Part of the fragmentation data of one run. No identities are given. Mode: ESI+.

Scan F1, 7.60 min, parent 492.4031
60.080:5 100.113:16 101.112:3 101.129:5 102.127:100 149.024:7 149.047:2 167.033:4 251.042:11 307.106:15 363.176:21 391.287:5 419.236:34 475.295:41 492.398:59

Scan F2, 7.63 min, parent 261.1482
98.977:100 99.978:7 119.086:4 140.003:35 140.992:9 141.004:34 141.037:26 143.047:9 158.995:9 159.029:9 159.995:9 160.034:16 173.153:5 200.022:10 226.188:6 244.130:75 261.146:18

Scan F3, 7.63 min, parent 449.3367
59.063:68 208.033:2 306.123:5 350.341:5 449.339:100

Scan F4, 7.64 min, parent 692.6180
55.056:1 83.087:3 100.111:32 319.191:2 577.518:27 632.465:8 692.615:100

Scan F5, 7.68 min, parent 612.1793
221.081:6 223.083:3 263.235:3 266.998:3 281.049:4 312.257:3 313.271:5 314.273:3 338.279:8 339.275:5 340.294:5 355.057:4 355.075:7 356.084:3 357.074:20 400.989:5 402.984:8 417.038:3 576.495:11 577.507:56 595.537:6 612.183:100

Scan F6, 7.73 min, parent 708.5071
88.114:2 89.072:1 177.107:1 383.134:2 398.809:2 495.268:13 495.334:2 551.308:5 551.334:9 575.523:1 593.565:3 607.383:16 607.406:10 642.517:4 663.452:35 708.502:100

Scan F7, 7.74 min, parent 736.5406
74.097:5 329.009:2 426.315:3 493.390:3 663.433:5 701.587:8 701.627:5 736.546:100

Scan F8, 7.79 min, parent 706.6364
88.112:56 100.114:6 579.540:14 706.630:100

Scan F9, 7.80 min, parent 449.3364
59.062:65 59.082:2 102.124:2 350.340:8 449.337:100

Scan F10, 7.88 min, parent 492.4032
60.084:4 100.110:4 101.105:3 102.128:100 251.042:4 307.101:4 307.118:3 363.163:8 363.179:5 391.297:2 419.239:13 475.297:22 492.405:33

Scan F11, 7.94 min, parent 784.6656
184.073:20 252.261:4 264.269:24 282.279:5 309.279:11 364.292:7 392.325:7 393.320:8 394.290:4 446.341:5 447.350:3 448.328:3 574.587:3 586.590:12 588.607:4 601.525:4 604.599:48 622.596:3 642.585:3 643.591:58 725.516:4 766.649:100

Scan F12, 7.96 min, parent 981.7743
413.265:96 591.489:50 591.528:2 709.582:3 764.569:12 823.653:4 921.523:8 921.614:5 921.631:15 921.669:6 964.698:7 981.765:100

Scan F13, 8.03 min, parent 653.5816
59.063:19 88.113:11 102.127:1 339.283:1 353.266:1 354.272:2 355.317:1 381.300:1 520.461:1 576.497:2 618.547:6 635.515:1 635.596:1 636.531:1 653.576:100

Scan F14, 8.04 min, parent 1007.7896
413.264:75 617.509:100 1007.786:58

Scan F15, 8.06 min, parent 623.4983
339.298:3 340.292:6 341.295:1 341.302:1 563.429:2 605.536:12 605.572:1 606.618:1 623.499:100

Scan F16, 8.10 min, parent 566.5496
62.060:2 176.095:1 264.261:7 282.279:52 300.288:11 300.304:4 300.314:4 310.308:30 311.302:3 328.317:16 328.332:4 564.732:3 566.547:100

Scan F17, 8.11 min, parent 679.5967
59.063:22 337.206:4 619.501:2 661.602:1 667.515:6 679.594:100

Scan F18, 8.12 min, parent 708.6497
88.113:70 593.511:3 603.583:7 607.378:4 691.478:4 708.650:100

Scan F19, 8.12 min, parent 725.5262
335.133:7 413.266:3 643.530:100 643.568:3 665.491:6 667.508:6 667.544:3 725.518:30

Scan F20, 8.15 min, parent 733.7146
88.113:26 262.257:3 264.264:2 610.603:3 628.612:16 646.591:2 646.614:9 646.640:1 651.519:4 651.550:3 667.539:1 733.715:100

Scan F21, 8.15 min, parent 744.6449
55.055:5 100.112:60 100.125:9 184.073:48 185.077:7 306.273:8 343.197:21 344.202:6 428.318:38 430.331:58 603.504:16 603.540:100 629.552:8 629.565:42 643.522:53 643.562:25 684.393:4 684.498:17 684.561:8 709.534:9 727.532:13

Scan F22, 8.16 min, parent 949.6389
199.077:3 219.174:20 255.139:8 311.199:6 367.260:3 602.313:2 708.376:1 714.483:3 764.424:7 815.653:1 815.692:9 820.457:2 820.490:11 820.519:1 837.655:6 876.494:1 876.551:15 889.604:11 889.644:3 889.664:5 932.624:15 949.643:100

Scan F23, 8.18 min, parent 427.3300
67.057:2 88.112:9 162.945:18 162.965:4 184.073:3 185.119:8 222.023:12 243.167:2 264.258:11 264.272:9 274.267:4 295.202:2 315.215:4 410.151:7 418.324:53 418.346:2 427.328:100

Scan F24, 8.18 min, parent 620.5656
88.112:3 240.269:5 250.248:4 262.253:34 266.282:10 277.238:4 280.261:5 337.271:100 339.294:7 363.290:33 572.582:5 584.583:8 585.527:4 602.583:87 603.411:9 603.513:10 603.543:5

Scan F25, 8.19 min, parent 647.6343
262.253:5 263.253:5 264.267:15 265.271:9 282.277:5 599.597:3 611.581:5 611.603:3 611.635:3 612.534:4 629.533:2 629.604:100 630.549:7

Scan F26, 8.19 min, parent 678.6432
88.109:4 263.235:5 265.265:2 280.262:10 379.285:9 379.294:4 381.282:6 381.307:16 381.327:4 407.299:4 407.320:8 517.423:7 580.535:10 580.544:5 601.510:18 643.539:3 661.552:15 661.603:3 678.634:100

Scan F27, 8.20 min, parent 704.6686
59.062:10 184.076:3 303.229:1 628.603:14 704.665:100

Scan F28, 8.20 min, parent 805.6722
413.265:83 413.957:8 414.248:13 414.256:8 414.276:100 415.267:42 745.500:5 745.528:8 745.548:10 745.615:5 805.677:60

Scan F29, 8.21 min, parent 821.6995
184.082:2 385.265:1 638.626:2 638.645:8 762.601:4 762.641:10 762.664:3 786.683:3 821.708:100

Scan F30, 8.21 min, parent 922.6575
577.510:2 654.623:9 778.597:25 837.624:6 837.683:71 840.726:4 887.760:5 922.657:100

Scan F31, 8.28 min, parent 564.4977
88.123:3 120.977:4 120.988:3 123.041:12 165.055:68 174.984:3 183.060:2 221.119:15 277.180:10 361.176:7 361.207:4 435.350:64 463.409:13 491.410:12 491.429:14 519.477:8 529.504:16 547.385:3 547.477:63 564.503:100

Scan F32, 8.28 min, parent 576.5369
102.128:5 133.083:2 177.107:7 233.185:6 277.215:5 277.234:5 447.260:1 559.381:28 576.533:100

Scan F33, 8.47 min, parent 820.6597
339.295:11 430.242:10 501.400:8 503.399:100 521.380:60 521.396:55 523.383:31 523.406:62 547.392:16 601.521:81 603.525:24 603.536:14 670.590:9 743.600:18 743.647:10 757.540:26 760.496:38 760.541:18 767.618:6 771.618:26 785.674:91 803.638:20

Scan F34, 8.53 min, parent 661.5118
201.179:2 389.307:1 390.307:4 645.590:1 661.509:100

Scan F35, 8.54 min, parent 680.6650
263.229:6 265.257:3 381.282:3 381.303:23 383.318:21 383.348:3 407.315:29 409.319:5 409.337:8 439.204:4 463.378:6 495.257:8 495.278:10 547.461:5 551.321:17 551.363:4 575.506:39 603.538:10 604.607:4 607.384:27 663.456:100 680.670:53

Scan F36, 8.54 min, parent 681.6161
59.061:21 88.112:40 382.298:38 383.305:29 384.319:17 384.339:11 407.315:35 408.316:28 409.320:16 410.333:29 464.377:37 492.413:13 496.256:10 547.475:10 552.330:42 576.484:14 576.514:54 604.542:35 608.389:71 608.420:14 664.452:100 664.486:52

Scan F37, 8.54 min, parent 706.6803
59.062:10 59.085:1 100.110:1 102.093:1 409.321:3 435.333:1 435.353:2 491.402:3 630.596:2 630.616:2 670.596:3 706.679:100

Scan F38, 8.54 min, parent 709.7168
88.113:18 264.287:3 604.606:8 604.632:4 619.488:4 619.506:15 619.531:8 627.534:14 649.539:12 650.158:10 709.711:100

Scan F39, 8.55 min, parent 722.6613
83.089:18 100.112:58 265.266:23 321.219:4 369.356:19 605.597:88 605.631:15 607.564:100 623.615:23 662.499:10 662.511:23 679.486:16 705.491:19

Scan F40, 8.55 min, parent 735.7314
88.112:19 184.075:1 264.265:4 612.605:2 630.621:23 648.615:6 648.639:9 733.355:1 735.729:100

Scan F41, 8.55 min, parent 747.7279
264.265:24 321.219:7 347.217:5 430.333:4 431.329:11 630.619:100 648.625:27 687.520:4 747.729:31

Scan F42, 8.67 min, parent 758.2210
147.065:2 184.073:1 207.031:2 221.084:3 266.999:1 281.051:16 295.104:1 326.968:1 341.018:7 355.069:5 415.037:4 429.085:8 503.105:11 741.187:1 758.221:100

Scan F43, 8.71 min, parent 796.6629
185.120:1 361.267:1 418.340:1 419.342:1 491.376:2 497.383:25 497.420:2 523.400:28 530.422:1 558.462:1 577.516:23 655.558:2 659.596:1 735.617:1 736.597:11 737.581:1 745.511:4 747.477:3 747.516:2 747.606:5 763.528:3 796.666:100

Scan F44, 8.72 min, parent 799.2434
59.064:9 88.113:1 149.020:3 149.029:2 391.276:9 392.280:12 392.304:3 422.329:2 543.380:2 658.589:2 679.147:2 736.142:8 737.413:2 739.133:3 739.160:3 739.408:9 739.542:2 739.574:3 764.481:3 769.294:2 781.592:4 799.246:100

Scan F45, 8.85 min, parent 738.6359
88.113:12 297.146:4 563.443:9 619.506:100 703.574:6 738.636:76

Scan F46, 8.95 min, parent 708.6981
59.063:13 263.238:1 264.267:1 409.329:9 411.346:10 435.344:14 437.359:3 491.407:3 493.430:2 519.428:1 521.456:3 547.467:1 575.503:14 603.531:4 621.513:1 632.632:4 650.635:1 673.606:1 673.637:1 706.443:1 708.693:100

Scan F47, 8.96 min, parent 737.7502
88.113:24 179.004:1 264.267:3 282.278:1 432.285:1 579.524:1 602.610:1 614.618:1 619.512:1 632.630:16 650.641:6 702.576:4 720.515:1 720.602:1 737.745:100

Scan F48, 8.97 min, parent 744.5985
184.072:4 197.082:2 216.893:4 272.923:19 310.310:3 337.274:5 455.189:5 591.178:9 599.501:100 600.504:16 603.532:8 609.186:10

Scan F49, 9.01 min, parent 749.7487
184.078:5 252.275:5 264.268:27 282.273:3 614.616:15 629.524:3 630.543:2 632.629:100 632.676:4 632.705:3 650.483:3 650.640:35 693.550:8 709.360:8 709.388:4 732.602:2

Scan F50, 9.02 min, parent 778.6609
164.984:2 193.016:5 209.010:2 221.046:20 237.040:3 461.292:4 473.328:31 489.318:2 491.334:2 575.505:5 710.396:3 713.605:3 725.606:14 731.586:4 743.616:100 760.639:2 761.628:12 778.656:84

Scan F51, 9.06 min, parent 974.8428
88.114:98 102.128:20 599.512:22 848.529:19 849.539:39 892.686:40 901.398:20 913.142:27 913.929:20 914.640:47 939.750:31 939.918:41 957.764:100 957.806:34 971.604:21

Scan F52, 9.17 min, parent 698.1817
498.148:3 521.138:9 594.168:16 638.156:100 656.158:4 656.190:3 698.179:47

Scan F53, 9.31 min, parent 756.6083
337.240:19 397.290:2 416.308:1 696.581:36 756.603:100

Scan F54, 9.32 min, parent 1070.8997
413.262:99 680.615:100 1070.891:91

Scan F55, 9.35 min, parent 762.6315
263.237:4 463.377:42 465.393:100 467.410:15 489.393:29 491.408:39 493.424:7 517.424:32 519.440:36 521.455:3 545.456:49 547.472:38 573.488:21 575.504:41 601.518:36 680.622:28 727.620:5 745.634:20

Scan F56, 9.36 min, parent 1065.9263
149.023:10 391.290:100 575.505:11 602.532:22 640.606:6 640.623:34 640.646:21 641.520:3 675.640:6 675.670:40 1004.294:7 1005.786:22

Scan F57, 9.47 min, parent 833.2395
88.114:1 221.083:4 222.076:1 266.996:2 281.050:11 282.049:3 341.012:1 342.005:1 355.071:14 356.070:15 416.029:1 429.099:2 430.090:5 491.330:2 504.099:1 504.125:1 521.443:1 524.476:2 661.494:1 773.395:2 787.633:2 833.237:100

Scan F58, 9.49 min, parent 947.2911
59.065:3 604.541:1 615.524:1 887.592:4 887.619:1 947.286:100

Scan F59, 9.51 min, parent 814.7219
197.080:7 198.083:3 261.220:7 263.236:3 337.272:3 491.409:2 515.409:10 517.423:100 519.439:88 543.439:12 545.455:7 547.467:3 571.473:11 573.484:3 597.487:72 599.500:49 601.521:4 779.652:10 797.660:76 812.091:3

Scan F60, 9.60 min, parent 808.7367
59.063:2 88.077:1 88.113:13 468.412:3 509.422:1 509.456:3 521.472:2 523.461:2 523.486:4 535.432:1 549.504:3 551.499:12 577.520:30 579.529:1 603.527:2 605.554:10 748.663:2 749.514:4 757.581:9 773.607:11 791.682:3 808.729:100

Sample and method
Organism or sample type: Homo sapiens
Material: plasma
Title: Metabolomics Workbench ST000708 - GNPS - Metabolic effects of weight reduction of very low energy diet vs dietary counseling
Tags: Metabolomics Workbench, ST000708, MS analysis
